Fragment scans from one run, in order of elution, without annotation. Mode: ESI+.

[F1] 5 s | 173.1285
54.950[0.08]
69.963[0.07]
71.948[0.15]
86.061[0.07]
88.112[0.05]
89.034[0.64]
95.918[0.15]
109.067[0.03]
112.921[0.66]
113.954[0.48]
131.082[0.69]
131.098[0.18]
154.914[0.16]
154.932[0.05]
154.944[0.03]
154.981[0.44]
155.073[0.29]
156.083[0.09]
173.126[1.00]

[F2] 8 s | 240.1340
73.027[0.01]
84.079[0.04]
85.037[0.53]
85.077[0.03]
101.949[0.01]
105.030[0.02]
114.026[0.02]
115.009[0.02]
121.075[0.01]
127.081[1.00]
128.018[0.01]
128.045[0.02]
138.963[0.04]
139.002[0.04]
139.121[0.02]
149.016[0.09]
153.063[0.01]
155.112[0.02]
156.035[0.02]
156.071[0.05]
157.089[0.02]
157.129[0.02]
157.964[0.05]
163.071[0.01]
164.072[0.04]
177.045[0.04]
180.129[0.01]
180.969[0.05]
181.095[0.06]
181.124[0.02]
198.082[0.14]
198.114[0.10]
198.159[0.02]
223.092[0.03]
223.115[0.02]
223.140[0.02]

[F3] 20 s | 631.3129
155.063[0.04]
173.073[0.04]
217.097[0.07]
229.088[0.03]
255.100[0.03]
269.080[0.04]
283.097[0.03]
284.103[0.04]
287.127[0.03]
297.110[0.03]
299.125[1.00]
301.105[0.06]
302.113[0.05]
315.084[0.17]
325.105[0.08]
327.124[0.03]
331.114[0.04]
342.129[0.05]
345.132[0.05]
399.140[0.03]
426.147[0.03]
427.133[0.03]
433.190[0.06]
453.169[0.04]
470.176[0.03]
495.183[0.03]
496.152[0.03]
512.184[0.18]
513.192[0.52]
531.202[0.04]
571.193[0.09]
585.214[0.03]
589.204[0.05]
595.193[0.04]
613.205[0.24]
614.203[0.03]

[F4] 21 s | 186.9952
104.993[1.00]
112.895[0.18]
186.996[0.47]

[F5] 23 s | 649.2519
112.897[0.10]
114.894[0.08]
136.939[0.06]
202.971[0.04]
218.941[0.07]
222.991[0.05]
234.914[0.08]
292.879[0.17]
294.871[0.09]
299.129[0.04]
299.141[0.16]
301.112[0.09]
316.920[0.06]
325.115[0.06]
334.893[0.05]
359.126[0.04]
371.066[0.04]
387.006[0.05]
387.110[0.09]
427.154[0.14]
469.211[0.07]
469.230[0.07]
490.994[0.05]
493.813[0.05]
531.233[0.07]
548.834[0.05]
550.997[0.06]
551.076[0.07]
551.210[0.18]
551.774[0.11]
566.956[0.06]
571.839[0.05]
588.976[0.11]
649.248[1.00]

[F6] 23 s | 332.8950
136.940[1.00]
234.917[0.63]
332.894[0.27]

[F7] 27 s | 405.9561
105.088[0.01]
115.131[0.02]
121.062[0.02]
122.069[0.02]
126.984[0.01]
155.066[0.02]
170.022[0.01]
172.981[0.02]
180.008[0.01]
194.023[0.04]
198.021[0.03]
212.071[0.01]
214.050[0.05]
225.971[0.02]
240.027[0.02]
242.004[0.02]
284.022[0.06]
285.995[0.02]
302.022[0.07]
302.043[0.02]
302.051[0.01]
343.898[0.02]
346.021[0.81]
346.061[0.01]
361.952[0.04]
389.185[0.15]
405.958[1.00]

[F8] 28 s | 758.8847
176.871[0.04]
425.138[0.14]
698.817[0.26]
699.142[1.00]
723.113[0.27]

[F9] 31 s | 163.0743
50.020[0.04]
51.026[0.07]
53.040[0.01]
58.982[0.02]
60.046[0.03]
75.944[0.01]
77.040[0.47]
79.057[0.01]
91.053[0.04]
93.070[0.02]
102.095[0.01]
103.095[0.02]
105.034[1.00]
107.071[0.02]
115.056[0.03]
145.061[0.01]
147.074[0.02]
163.078[0.79]

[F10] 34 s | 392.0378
56.971[0.04]
93.040[0.04]
112.894[0.02]
149.025[0.50]
150.028[0.16]
207.043[0.11]
271.943[0.29]
287.050[0.05]
309.152[0.34]
332.053[1.00]
357.069[0.07]
374.953[0.19]
374.962[0.11]
376.261[0.22]
376.279[0.07]

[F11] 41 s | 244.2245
55.061[0.07]
77.041[0.01]
79.051[0.03]
79.065[0.01]
82.999[0.30]
95.084[0.06]
100.023[0.04]
100.078[0.31]
101.010[0.27]
101.952[0.08]
107.080[0.01]
107.090[0.02]
117.072[0.06]
121.102[0.01]
124.026[0.15]
124.041[0.05]
127.074[0.05]
141.094[0.05]
143.015[0.09]
143.053[0.38]
151.146[0.03]
184.083[0.51]
191.173[0.05]
191.184[0.10]
202.127[0.02]
203.043[0.02]
203.112[0.10]
209.174[0.21]
226.181[0.03]
226.220[0.08]
227.130[0.13]
227.145[0.02]
227.170[0.03]
227.199[0.30]
227.214[0.05]
244.227[1.00]

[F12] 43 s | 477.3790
60.084[0.02]
88.112[0.02]
102.128[0.26]
208.038[0.01]
282.256[0.02]
335.223[0.01]
363.314[0.01]
376.261[0.02]
376.278[0.01]
378.272[0.02]
393.095[0.01]
395.292[0.01]
421.124[0.03]
435.179[0.01]
441.311[0.03]
459.316[0.03]
460.260[0.01]
460.298[0.02]
460.372[0.01]
477.380[1.00]

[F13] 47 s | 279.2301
54.988[0.03]
57.070[0.01]
67.061[0.02]
71.952[0.03]
98.975[1.00]
121.027[0.03]
149.023[0.57]
153.073[0.02]
154.074[0.01]
157.056[0.02]
158.996[0.42]
159.031[0.56]
159.065[0.02]
173.051[0.04]
177.043[0.02]
201.045[0.39]
205.087[0.08]
219.031[0.02]
219.053[0.19]
219.091[0.14]
261.225[0.01]
262.160[0.01]
262.170[0.02]

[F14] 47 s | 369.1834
83.046[0.15]
95.086[0.07]
127.084[0.02]
175.020[0.20]
197.119[0.19]
215.134[0.07]
257.051[0.17]
257.064[0.26]
308.986[0.12]
313.119[1.00]
351.216[0.09]

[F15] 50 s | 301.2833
98.976[0.01]
109.104[0.01]
132.933[0.03]
180.978[0.26]
183.172[0.03]
188.996[0.03]
198.984[0.01]
200.061[0.01]
223.146[0.01]
227.119[0.01]
240.231[1.00]
240.987[0.10]
241.039[0.05]
241.150[0.01]
242.098[0.01]
242.147[0.01]
245.060[0.02]
255.109[0.05]
266.227[0.02]
283.099[0.01]
283.167[0.02]
283.225[0.01]
284.127[0.02]
284.230[0.02]
284.294[0.03]
301.284[0.47]

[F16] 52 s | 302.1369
88.115[0.02]
105.032[0.08]
105.051[0.01]
127.069[0.02]
141.058[0.02]
154.075[0.03]
156.077[0.02]
163.074[0.44]
189.162[0.01]
200.071[0.09]
200.975[0.05]
202.085[0.03]
221.199[0.02]
225.179[0.03]
228.065[0.04]
240.228[0.04]
241.035[0.02]
241.238[0.11]
241.987[0.05]
242.048[0.02]
243.136[0.03]
245.299[0.02]
246.075[0.71]
249.183[0.03]
249.212[0.03]
260.955[0.02]
267.149[0.02]
267.193[0.04]
267.229[0.07]
267.256[0.01]
274.109[0.34]
285.132[0.02]
285.170[0.03]
285.203[0.03]
285.242[0.06]
302.139[1.00]

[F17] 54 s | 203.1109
60.047[0.13]
60.053[0.21]
82.999[1.00]
91.053[0.02]
101.009[0.58]
102.094[0.31]
141.061[0.06]
143.053[0.91]
146.068[0.09]
161.968[0.12]

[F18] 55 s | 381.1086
98.985[0.04]
172.938[0.07]
212.945[0.01]
214.986[0.03]
216.924[0.02]
216.950[0.01]
259.030[0.02]
260.959[0.13]
321.101[0.03]
321.137[0.09]
321.205[0.07]
324.910[0.04]
335.188[0.02]
339.989[0.01]
381.108[1.00]

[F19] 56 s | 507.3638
184.068[0.01]
227.128[0.04]
321.240[0.01]
339.251[0.11]
339.281[0.01]
447.346[0.01]
448.186[0.04]
451.164[0.02]
454.337[0.02]
472.346[0.01]
489.343[0.02]
490.374[0.01]
507.363[1.00]

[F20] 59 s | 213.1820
67.053[0.03]
85.043[0.57]
88.110[0.12]
112.042[0.04]
126.091[0.28]
127.085[1.00]
129.028[0.38]
130.092[0.09]
153.068[0.10]
154.080[0.20]
171.072[0.35]
171.106[0.43]
178.131[0.11]
195.141[0.23]

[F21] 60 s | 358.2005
98.979[0.06]
135.117[0.03]
149.020[0.03]
152.062[0.04]
165.071[0.08]
229.020[0.02]
229.041[0.11]
247.049[0.06]
256.966[0.36]
313.137[0.06]
313.153[0.04]
341.093[1.00]
341.195[0.01]
341.276[0.03]
341.361[0.02]
358.198[0.08]

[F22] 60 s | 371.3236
59.062[0.20]
101.064[0.01]
111.041[0.02]
129.055[0.08]
147.058[0.03]
147.121[0.02]
175.017[0.14]
175.030[0.02]
259.070[0.02]
266.992[0.02]
268.262[1.00]
315.133[0.32]
315.161[0.02]
371.321[0.37]

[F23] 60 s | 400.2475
88.113[1.00]
123.100[0.02]
177.131[0.04]
199.062[0.07]
239.134[0.05]
280.147[0.01]
299.165[0.04]
322.217[0.06]
354.378[0.03]
365.302[0.03]
383.280[0.02]
383.319[0.02]

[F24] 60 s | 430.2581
88.113[1.00]
102.128[0.04]
333.288[0.15]
333.302[0.34]
395.315[0.08]
413.274[0.04]

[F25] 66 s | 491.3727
104.108[0.01]
184.070[0.03]
187.143[0.01]
197.134[0.01]
211.157[0.02]
223.171[0.01]
235.169[0.01]
240.232[0.01]
255.171[0.01]
279.240[0.02]
286.255[0.02]
313.258[0.01]
341.246[0.04]
343.257[0.02]
359.249[0.01]
363.255[0.01]
371.242[0.01]
373.284[0.01]
375.319[0.01]
377.257[0.03]
387.259[0.05]
408.217[0.01]
413.344[0.01]
419.335[0.02]
431.217[0.03]
431.245[0.03]
431.258[0.01]
431.345[0.01]
432.219[0.08]
437.349[0.02]
447.340[0.01]
455.344[0.08]
473.323[0.01]
473.363[0.14]
489.837[0.01]
491.368[1.00]

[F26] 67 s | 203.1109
60.051[0.05]
82.999[0.92]
101.009[0.85]
102.091[0.30]
143.055[1.00]
143.078[0.08]

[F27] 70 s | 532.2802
86.097[0.01]
104.109[0.04]
162.953[0.01]
277.224[0.01]
281.255[0.01]
293.188[0.01]
311.257[0.01]
387.245[0.01]
403.237[0.01]
471.978[0.01]
472.294[0.01]
473.145[0.01]
473.209[0.20]
489.261[0.02]
491.298[0.01]
502.124[0.01]
515.358[0.03]
515.379[0.01]
515.431[0.01]
532.277[1.00]

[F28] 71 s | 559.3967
104.106[0.01]
162.957[0.02]
320.193[0.01]
499.214[0.02]
499.228[0.05]
500.226[0.20]
541.370[0.03]
542.415[0.01]
559.396[1.00]

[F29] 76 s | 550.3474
86.098[0.01]
104.105[0.05]
119.084[0.06]
161.016[0.01]
184.069[0.02]
185.083[0.01]
311.259[0.01]
319.183[0.07]
361.271[0.01]
369.112[0.01]
447.274[0.01]
490.302[0.02]
491.274[0.23]
491.296[0.06]
499.195[0.02]
507.232[0.05]
507.255[0.03]
515.384[0.03]
533.146[0.01]
533.203[0.01]
533.233[0.04]
533.248[0.02]
533.276[0.06]
550.347[1.00]

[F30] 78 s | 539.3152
95.087[0.03]
104.107[0.07]
111.043[0.03]
136.933[0.01]
147.119[0.01]
162.945[0.05]
184.072[0.03]
231.212[0.02]
279.215[0.01]
282.047[0.01]
296.060[0.01]
319.190[0.10]
337.278[0.06]
343.262[0.03]
371.280[0.02]
379.276[0.02]
391.357[0.07]
439.191[0.03]
455.168[0.02]
455.191[0.11]
467.377[0.02]
479.305[0.02]
502.261[0.07]
502.326[0.26]
503.350[0.01]
503.375[0.03]
503.399[0.04]
503.416[0.03]
504.423[0.06]
509.777[0.09]
520.329[0.04]
521.365[0.01]
521.419[0.31]
522.417[0.09]
522.451[0.03]
539.313[1.00]

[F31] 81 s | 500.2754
275.120[0.01]
333.259[0.01]
337.268[0.07]
337.288[0.02]
359.267[0.05]
374.969[0.02]
377.268[0.03]
439.218[0.10]
439.247[0.01]
440.166[0.02]
441.239[0.01]
457.234[0.63]
482.257[0.02]
483.333[0.01]
483.347[0.02]
500.278[1.00]

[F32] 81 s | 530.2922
103.042[0.02]
104.109[0.04]
131.087[0.01]
133.096[0.01]
146.984[0.02]
157.103[0.02]
184.072[0.05]
203.176[0.03]
245.226[0.01]
269.232[0.03]
281.250[0.04]
299.247[0.01]
325.276[0.03]
330.281[0.02]
343.199[0.03]
361.264[0.01]
367.181[0.02]
389.269[0.35]
389.311[0.01]
455.188[0.03]
459.240[0.02]
470.128[0.02]
471.249[0.16]
477.381[0.02]
479.189[0.20]
480.182[0.02]
495.410[0.03]
497.207[0.04]
499.769[0.05]
513.389[0.02]
513.437[0.02]
518.322[0.02]
518.355[0.01]
520.340[0.05]
520.798[0.01]
530.297[1.00]

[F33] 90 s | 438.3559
133.083[0.05]
135.129[0.10]
175.158[0.16]
239.147[0.40]
239.154[0.09]
276.232[0.15]
277.206[0.15]
315.235[0.10]
339.308[0.16]
361.318[0.56]
375.321[0.68]
385.314[1.00]
385.328[0.17]
385.338[0.35]
403.313[0.62]
403.338[0.75]
421.327[0.99]
421.342[0.60]
421.383[0.12]

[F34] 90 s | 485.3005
261.110[0.24]
263.128[0.63]
414.344[0.30]
425.148[0.85]
425.165[1.00]
425.261[0.30]
432.362[0.50]
441.327[0.41]
441.353[0.46]
467.293[0.21]
467.350[0.10]
467.374[0.31]
468.382[0.52]

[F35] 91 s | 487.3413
67.055[0.01]
69.071[0.01]
107.085[0.01]
115.049[0.01]
151.147[0.02]
170.123[0.01]
194.172[0.01]
219.140[0.01]
245.149[0.04]
245.163[0.06]
247.162[0.06]
247.173[0.04]
256.207[0.01]
263.111[0.03]
263.160[0.08]
265.176[0.07]
282.277[0.01]
291.229[0.02]
292.236[0.10]
306.237[0.03]
321.237[0.03]
368.358[0.01]
392.360[0.09]
398.346[0.12]
405.732[0.04]
406.372[0.10]
416.357[0.26]
416.382[0.06]
427.135[0.03]
427.320[0.04]
434.370[0.26]
434.392[0.06]
452.377[0.07]
469.394[0.07]
470.394[0.48]
487.339[1.00]

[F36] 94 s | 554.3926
104.109[0.02]
184.073[0.12]
478.329[0.06]
496.340[1.00]
519.401[0.01]
537.419[0.01]
554.388[0.11]

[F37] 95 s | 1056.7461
459.248[0.06]
518.320[1.00]
534.293[0.02]
1056.751[0.60]

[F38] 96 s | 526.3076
104.107[0.05]
124.998[0.02]
203.007[0.02]
262.080[0.04]
327.193[0.04]
363.303[0.05]
370.159[0.03]
419.220[0.06]
459.234[0.05]
459.261[0.06]
465.259[0.07]
466.143[0.04]
466.155[0.01]
466.184[0.01]
466.202[0.05]
483.236[0.20]
483.255[0.05]
485.304[0.02]
491.333[0.05]
509.403[0.12]
518.327[0.19]
526.301[1.00]

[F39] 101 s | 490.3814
81.070[0.04]
83.080[0.02]
100.116[0.07]
133.101[0.04]
149.131[0.02]
159.116[0.02]
161.098[0.07]
163.145[0.04]
171.099[0.03]
175.149[0.02]
203.146[0.06]
203.175[0.01]
205.155[0.02]
207.135[0.02]
211.162[0.02]
223.162[0.05]
227.124[0.09]
249.168[0.04]
249.182[0.05]
251.192[0.14]
251.205[0.02]
251.229[0.04]
261.113[0.04]
322.241[0.01]
339.264[0.05]
343.213[0.06]
353.245[0.03]
363.241[0.06]
385.285[0.03]
389.259[0.05]
430.182[0.07]
437.341[0.07]
437.359[0.07]
455.347[0.31]
473.364[1.00]
490.383[0.71]

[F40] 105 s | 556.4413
89.062[0.02]
111.044[0.01]
119.084[0.02]
121.067[0.02]
129.057[0.02]
133.085[0.05]
133.104[0.02]
177.113[0.03]
177.164[0.03]
221.155[0.02]
223.164[0.06]
223.180[0.04]
241.181[0.05]
249.177[0.02]
249.186[0.05]
259.193[0.11]
263.235[0.02]
279.226[0.04]
281.250[0.01]
297.246[0.02]
371.228[0.11]
405.360[0.01]
405.378[0.02]
415.284[0.06]
461.400[0.03]
467.382[0.04]
485.401[0.07]
496.158[0.03]
496.211[0.02]
498.333[0.09]
498.356[0.05]
503.413[0.28]
503.454[0.02]
521.424[0.70]
539.429[0.62]
556.446[1.00]

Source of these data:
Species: Homo sapiens
Study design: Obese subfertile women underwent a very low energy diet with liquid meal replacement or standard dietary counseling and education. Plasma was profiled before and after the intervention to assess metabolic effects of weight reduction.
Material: plasma
Project: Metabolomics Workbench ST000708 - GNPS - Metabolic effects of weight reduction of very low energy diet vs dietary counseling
